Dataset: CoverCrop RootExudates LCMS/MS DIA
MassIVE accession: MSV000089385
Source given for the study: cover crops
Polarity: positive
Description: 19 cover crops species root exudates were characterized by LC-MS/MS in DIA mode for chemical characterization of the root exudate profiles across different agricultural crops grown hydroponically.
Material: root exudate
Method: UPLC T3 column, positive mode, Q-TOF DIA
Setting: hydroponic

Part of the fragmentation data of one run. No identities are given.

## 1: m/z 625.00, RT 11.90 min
559.132 <1.00>
560.133 <0.48>
561.131 <0.35>
554.371 <0.18>
494.567 <0.12>
562.131 <0.12>
554.873 <0.11>
355.070 <0.09>
281.052 <0.09>
267.000 <0.09>
471.366 <0.08>
279.094 <0.07>
201.047 <0.07>
207.034 <0.05>
100.077 <0.04>
517.336 <0.04>
563.129 <0.04>
555.374 <0.04>

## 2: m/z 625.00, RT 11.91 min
559.132 <1.00>
560.133 <0.47>
561.131 <0.35>
554.371 <0.21>
494.567 <0.13>
554.873 <0.12>
562.130 <0.12>
279.095 <0.09>
471.366 <0.09>
281.052 <0.09>
201.047 <0.09>
355.071 <0.08>
267.000 <0.08>
523.362 <0.06>
517.337 <0.06>
100.076 <0.05>
207.033 <0.05>
563.131 <0.04>

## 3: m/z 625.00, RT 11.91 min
559.132 <1.00>
560.133 <0.47>
561.131 <0.35>
554.371 <0.25>
494.567 <0.15>
554.873 <0.14>
279.094 <0.12>
471.367 <0.12>
562.131 <0.12>
201.048 <0.11>
355.070 <0.09>
281.052 <0.08>
523.361 <0.08>
267.000 <0.08>
100.076 <0.07>
555.375 <0.06>
517.334 <0.06>
443.335 <0.05>

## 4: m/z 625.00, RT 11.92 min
559.132 <1.00>
560.132 <0.46>
554.371 <0.35>
561.131 <0.33>
201.047 <0.18>
554.872 <0.18>
471.366 <0.18>
279.094 <0.18>
494.567 <0.17>
562.131 <0.11>
523.363 <0.11>
100.076 <0.10>
517.338 <0.10>
355.072 <0.08>
267.001 <0.08>
124.088 <0.08>
281.051 <0.08>
457.351 <0.08>

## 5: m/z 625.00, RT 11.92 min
559.133 <1.00>
554.371 <0.51>
560.133 <0.49>
561.131 <0.32>
201.047 <0.32>
279.094 <0.31>
471.366 <0.29>
554.873 <0.28>
494.568 <0.22>
100.076 <0.20>
517.337 <0.15>
124.088 <0.14>
523.363 <0.13>
427.340 <0.13>
443.336 <0.13>
553.362 <0.12>
555.375 <0.12>
562.132 <0.11>

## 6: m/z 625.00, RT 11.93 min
559.132 <1.00>
554.370 <0.86>
279.095 <0.56>
554.873 <0.55>
201.047 <0.52>
471.366 <0.51>
560.133 <0.47>
100.076 <0.36>
561.130 <0.33>
494.567 <0.32>
517.337 <0.29>
443.335 <0.27>
427.339 <0.27>
124.088 <0.25>
553.364 <0.23>
594.446 <0.23>
457.351 <0.22>
487.361 <0.20>

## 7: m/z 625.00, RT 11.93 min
554.372 <1.00>
279.094 <0.73>
201.047 <0.71>
554.873 <0.56>
559.132 <0.53>
471.366 <0.52>
100.077 <0.50>
427.340 <0.38>
517.336 <0.36>
594.446 <0.34>
443.335 <0.32>
124.088 <0.31>
553.362 <0.28>
310.312 <0.28>
494.568 <0.27>
290.191 <0.27>
487.361 <0.26>
98.962 <0.26>

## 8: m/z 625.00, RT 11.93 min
554.370 <1.00>
279.095 <0.84>
201.047 <0.84>
310.311 <0.59>
554.873 <0.56>
100.076 <0.56>
471.366 <0.50>
427.340 <0.48>
594.446 <0.43>
517.335 <0.38>
124.088 <0.36>
553.364 <0.35>
443.335 <0.35>
135.117 <0.32>
290.191 <0.31>
95.086 <0.30>
275.275 <0.30>
457.351 <0.30>

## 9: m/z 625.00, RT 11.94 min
554.371 <1.00>
279.094 <0.90>
201.047 <0.87>
310.311 <0.77>
100.076 <0.67>
427.340 <0.62>
554.872 <0.49>
471.366 <0.49>
594.446 <0.44>
95.086 <0.43>
135.117 <0.43>
97.101 <0.42>
443.335 <0.41>
293.285 <0.41>
275.274 <0.41>
124.088 <0.39>
517.334 <0.35>
121.102 <0.35>

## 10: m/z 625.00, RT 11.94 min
201.047 <1.00>
279.094 <0.93>
310.312 <0.92>
427.341 <0.87>
554.370 <0.82>
100.076 <0.65>
135.117 <0.50>
97.102 <0.49>
275.274 <0.47>
293.285 <0.46>
121.102 <0.45>
95.086 <0.45>
554.873 <0.44>
471.366 <0.43>
603.445 <0.42>
443.334 <0.39>
290.193 <0.39>
83.086 <0.39>

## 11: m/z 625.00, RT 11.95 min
427.340 <1.00>
279.095 <1.00>
310.312 <0.95>
554.371 <0.80>
201.047 <0.79>
100.076 <0.78>
603.445 <0.67>
275.275 <0.58>
135.117 <0.58>
97.102 <0.55>
95.086 <0.53>
471.367 <0.49>
293.285 <0.46>
121.102 <0.44>
443.333 <0.41>
553.363 <0.41>
149.133 <0.40>
554.873 <0.40>

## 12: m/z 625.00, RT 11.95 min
427.340 <1.00>
279.095 <0.77>
310.311 <0.75>
603.445 <0.68>
201.047 <0.67>
554.371 <0.53>
100.076 <0.53>
471.366 <0.47>
97.102 <0.44>
559.420 <0.42>
275.275 <0.42>
135.117 <0.40>
95.086 <0.38>
121.101 <0.38>
293.285 <0.37>
443.335 <0.33>
83.086 <0.32>
109.102 <0.30>
